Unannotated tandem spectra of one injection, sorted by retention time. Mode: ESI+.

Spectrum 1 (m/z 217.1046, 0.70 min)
144.981 (82), 149.013 (152), 153.940 (74), 170.964 (94), 172.943 (133), 176.985 (117), 188.078 (160), 194.091 (148), 206.941 (62), 210.929 (117), 217.104 (999)

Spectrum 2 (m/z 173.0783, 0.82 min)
88.013 (180), 90.902 (328), 102.970 (136), 107.953 (128), 117.057 (136), 117.975 (60), 122.017 (140), 133.964 (128), 143.973 (52), 143.995 (172), 148.978 (144), 149.937 (92), 150.012 (236), 155.975 (136), 162.004 (132), 167.949 (260), 167.971 (160), 173.077 (999)

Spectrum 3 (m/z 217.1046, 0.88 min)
113.962 (60), 131.980 (114), 151.945 (139), 155.978 (64), 174.974 (75), 185.151 (35), 192.958 (48), 217.104 (999)

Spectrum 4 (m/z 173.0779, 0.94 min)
83.050 (122), 84.960 (90), 88.038 (66), 90.905 (143), 122.015 (254), 127.974 (115), 130.960 (80), 131.925 (108), 143.994 (111), 148.980 (216), 149.948 (136), 150.014 (254), 151.938 (111), 153.956 (202), 155.967 (111), 167.949 (90), 173.076 (999)

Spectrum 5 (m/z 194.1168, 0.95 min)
87.041 (134), 118.940 (134), 135.043 (541), 155.974 (208), 158.170 (55), 172.955 (125), 194.115 (999)

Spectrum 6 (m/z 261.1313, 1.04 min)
87.044 (55), 219.901 (94), 236.108 (200), 254.885 (133), 255.922 (255), 261.133 (999)

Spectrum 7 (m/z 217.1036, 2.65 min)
135.117 (105), 137.962 (72), 144.976 (72), 148.930 (94), 166.984 (66), 169.951 (52), 171.930 (58), 173.116 (121), 174.952 (77), 217.102 (999)

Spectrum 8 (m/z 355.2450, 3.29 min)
124.992 (69), 254.847 (58), 271.986 (55), 339.886 (46), 353.193 (72), 353.219 (78), 355.249 (999)

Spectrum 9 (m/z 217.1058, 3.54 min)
92.905 (117), 123.079 (138), 174.184 (117), 177.022 (163), 210.919 (268), 217.105 (999)

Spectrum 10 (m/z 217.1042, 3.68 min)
80.953 (95), 152.082 (95), 170.960 (55), 171.104 (80), 198.135 (93), 210.926 (88), 217.103 (999)

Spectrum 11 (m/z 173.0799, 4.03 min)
149.959 (112), 150.014 (251), 169.949 (143), 173.078 (999)

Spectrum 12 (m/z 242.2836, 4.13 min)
99.120 (895), 127.148 (666), 139.075 (416), 139.111 (479), 195.997 (999), 198.031 (354), 212.921 (853), 220.899 (541)

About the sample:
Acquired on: maXis
This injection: run type: blank
Data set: AMG 500 09202016
Accession: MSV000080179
